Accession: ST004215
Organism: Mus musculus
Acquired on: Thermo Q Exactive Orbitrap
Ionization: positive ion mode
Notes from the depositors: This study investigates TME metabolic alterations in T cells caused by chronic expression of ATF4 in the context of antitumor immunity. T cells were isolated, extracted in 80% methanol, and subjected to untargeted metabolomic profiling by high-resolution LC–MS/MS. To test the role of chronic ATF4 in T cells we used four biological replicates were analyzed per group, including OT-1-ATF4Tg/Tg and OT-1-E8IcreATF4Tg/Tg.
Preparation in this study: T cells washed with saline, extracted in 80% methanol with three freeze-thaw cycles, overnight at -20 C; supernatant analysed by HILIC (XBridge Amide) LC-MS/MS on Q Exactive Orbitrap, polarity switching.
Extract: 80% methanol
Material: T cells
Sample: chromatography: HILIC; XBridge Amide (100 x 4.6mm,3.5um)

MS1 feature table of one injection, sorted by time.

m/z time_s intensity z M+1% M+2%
146.1707 508 4.9e4 - - -
246.2061 508 4.5e4 - - -
245.2333 508 4.4e4 - - -
259.2014 508 3.5e4 - - -
328.2220 508 3.5e4 - - -
155.1178 509 1.5e5 - - -
310.9738 509 1.2e5 - - -
435.9887 509 9.3e4 - - -
294.9998 509 7.9e4 - - -
112.1122 509 7.1e4 - - -
161.9927 509 4.9e4 - - -
152.1181 509 3.2e4 - - -
129.1387 511 3.5e5 - - -
130.0975 511 2.4e5 - - -
244.2149 511 2.0e5 - - -
186.1616 511 6.5e4 - - -
265.2384 511 5.7e4 - - -
487.4222 511 5.3e4 - - -
73.0760 511 4.7e4 - - -
168.0767 511 4.6e4 - - -
341.2790 511 4.1e4 - - -
220.1079 511 3.4e4 - - -
103.0866 511 3.4e4 - - -
245.1492 511 3.2e4 - - -
182.0811 512 6.9e5 - - -
95.0604 512 6.7e5 - - -
194.1174 512 4.2e5 - - -
259.2490 512 1.2e5 - - -
147.1620 512 1.1e5 - - -
140.1434 512 8.2e4 - - -
216.1704 512 6.8e4 - - -
272.1852 512 6.7e4 - - -
242.1860 512 6.5e4 - - -
167.0814 512 6.3e4 - - -
420.0143 512 5.2e4 - - -
231.2176 512 4.4e4 - - -
157.1700 512 3.7e4 - - -
195.1492 512 3.5e4 - - -
261.0876 514 3.9e5 - - -
136.0757 514 1.7e5 - - -
190.1072 514 1.6e5 - - -
132.0846 514 1.4e5 - - -
138.0547 514 9.0e4 - - -
132.1149 514 8.0e4 - - -
138.1022 514 7.5e4 - - -
313.2479 514 6.9e4 - - -
561.0025 514 5.5e4 - - -
165.0545 514 5.4e4 - - -
297.1585 514 5.4e4 - - -
252.1088 514 5.1e4 - - -
386.1019 514 5.0e4 - - -
65.0193 514 4.9e4 - - -
74.0713 514 4.5e4 - - -
186.1123 514 4.3e4 - - -
206.1272 514 4.1e4 - - -
277.0615 516 7.8e5 - - -
126.0169 516 3.6e5 - - -
364.1199 516 2.5e5 - - -
489.1346 516 9.8e4 - - -
126.0136 516 7.8e4 - - -
393.1726 516 4.0e4 - - -
217.1181 516 3.1e4 - - -
141.0657 518 5.0e5 1 7 -
354.1686 518 2.6e5 - - -
132.1191 518 1.7e5 - - -
116.0654 518 1.2e5 - - -
126.0082 518 6.6e4 - - -
126.0371 518 6.5e4 - - -
290.2069 518 5.0e4 - - -
230.1859 518 4.7e4 - - -
244.7166 518 4.5e4 - - -
255.1700 518 4.4e4 - - -
393.2854 519 4.6e5 - - -
434.3117 519 1.8e5 - - -
243.1006 519 1.6e5 - - -
162.1125 519 1.2e5 - - -
229.1907 519 1.2e5 - - -
491.3220 519 1.1e5 - - -
184.1331 519 9.6e4 - - -
143.1176 519 7.7e4 - - -
126.0741 519 4.5e4 - - -
85.0841 519 4.4e4 - - -
195.0762 519 4.1e4 - - -
202.1072 519 4.0e4 - - -
156.0655 519 3.9e4 - - -
222.1122 519 3.7e4 - - -
126.0268 521 4.3e5 1 11 72
201.9335 521 2.9e5 - - -
398.0325 521 2.8e5 - - -
236.1489 521 2.5e5 - - -
189.0303 521 2.5e5 - - -
116.0658 521 2.4e5 - - -
273.0182 521 2.2e5 - - -
126.0155 521 1.1e5 - - -
269.1856 521 1.0e5 - - -
126.0298 521 8.9e4 - - -
308.2174 521 7.8e4 - - -
132.1421 521 7.0e4 - - -
213.2072 521 5.6e4 - - -
203.9316 521 5.1e4 - - -
451.9620 521 4.4e4 - - -
372.2305 521 4.2e4 - - -
210.1235 521 4.2e4 - - -
188.1643 521 3.2e4 - - -
168.0932 521 2.8e4 - - -
376.0505 523 4.6e5 - - -
127.0213 523 3.7e5 - - -
257.1164 523 2.6e5 - - -
414.0067 523 2.1e5 - - -
393.0771 523 2.0e5 - - -
127.0190 523 1.8e5 - - -
523.0477 523 1.3e5 - - -
518.0917 523 1.1e5 - - -
501.0649 523 9.9e4 - - -
288.9920 523 6.9e4 - - -
144.0478 523 5.3e4 - - -
279.0929 523 5.2e4 - - -
129.0741 523 4.5e4 - - -
144.9818 523 4.3e4 - - -
664.0332 523 4.3e4 - - -
626.0781 523 3.8e4 - - -
132.0969 524 7.5e5 - - -
126.0174 524 3.8e5 - - -
116.0661 524 3.8e5 - - -
491.1138 524 1.5e5 - - -
539.0215 524 1.3e5 - - -
108.0113 524 9.4e4 - - -
126.0056 524 8.0e4 - - -
773.0729 524 7.7e4 - - -
378.0463 524 6.9e4 - - -
616.1264 524 6.1e4 - - -
126.0325 524 5.7e4 - - -
144.0454 524 5.2e4 - - -
132.0851 526 1.6e5 - - -
388.0811 526 1.0e5 - - -
529.0701 526 8.7e4 - - -
513.0953 526 7.1e4 - - -
404.0552 526 6.4e4 - - -
180.1592 526 5.8e4 - - -
114.0914 526 4.9e4 - - -
202.1435 526 4.3e4 - - -
160.1159 526 3.7e4 - - -
180.1017 526 3.7e4 - - -
135.1012 526 3.6e4 - - -
116.0773 527 8.4e4 - - -
426.0368 527 4.9e4 - - -
168.0766 527 4.3e4 - - -
116.0761 529 1.4e5 - - -
116.0852 529 8.2e4 - - -
174.1236 531 1.5e5 - - -
116.0562 531 8.8e4 - - -
205.0682 531 6.9e4 - - -
116.0574 531 5.2e4 - - -
120.1018 531 4.0e4 - - -
90.0913 533 7.8e5 1 4 -
176.0083 533 7.4e5 - - -
160.0343 533 4.7e5 - - -
191.9822 533 3.5e5 - - -
247.0574 533 3.4e5 - - -
157.0971 533 3.2e5 - - -
299.2324 533 3.0e5 - - -
157.1529 533 1.1e5 - - -
178.0065 533 8.4e4 - - -
248.1489 533 8.3e4 - - -
175.1189 533 7.9e4 - - -
258.0113 533 5.8e4 - - -
294.1542 533 5.6e4 - - -
269.0394 533 5.1e4 - - -
140.0815 533 4.3e4 - - -
298.0963 533 3.2e4 - - -
231.1336 534 5.0e5 1 13 -
116.0665 534 4.2e5 - - -
154.0264 534 6.8e4 - - -
116.0803 534 6.4e4 - - -
301.2117 534 5.5e4 - - -
193.9804 534 4.1e4 - - -
215.1024 534 3.2e4 - - -
233.9669 536 4.8e4 - - -
252.1815 536 3.0e4 - - -
169.0607 536 2.8e4 - - -
90.0914 538 7.7e5 1 4 -
118.1225 538 6.1e5 - - -
189.1344 538 3.7e5 - - -
243.1701 538 2.0e5 - - -
148.1160 538 1.8e5 - - -
311.2435 538 7.0e4 - - -
226.1910 538 6.9e4 - - -
287.1958 538 6.0e4 - - -
217.1179 538 5.9e4 - - -
431.3869 538 5.8e4 - - -
249.9407 538 4.6e4 - - -
137.0648 538 4.0e4 - - -
270.2537 538 3.8e4 - - -
156.0420 538 3.6e4 - - -
138.0548 538 3.5e4 - - -
114.0550 538 3.5e4 - - -
222.1234 538 3.4e4 - - -
104.1070 539 5.4e5 - - -
127.0502 539 2.8e5 - - -
132.1190 539 1.9e5 - - -
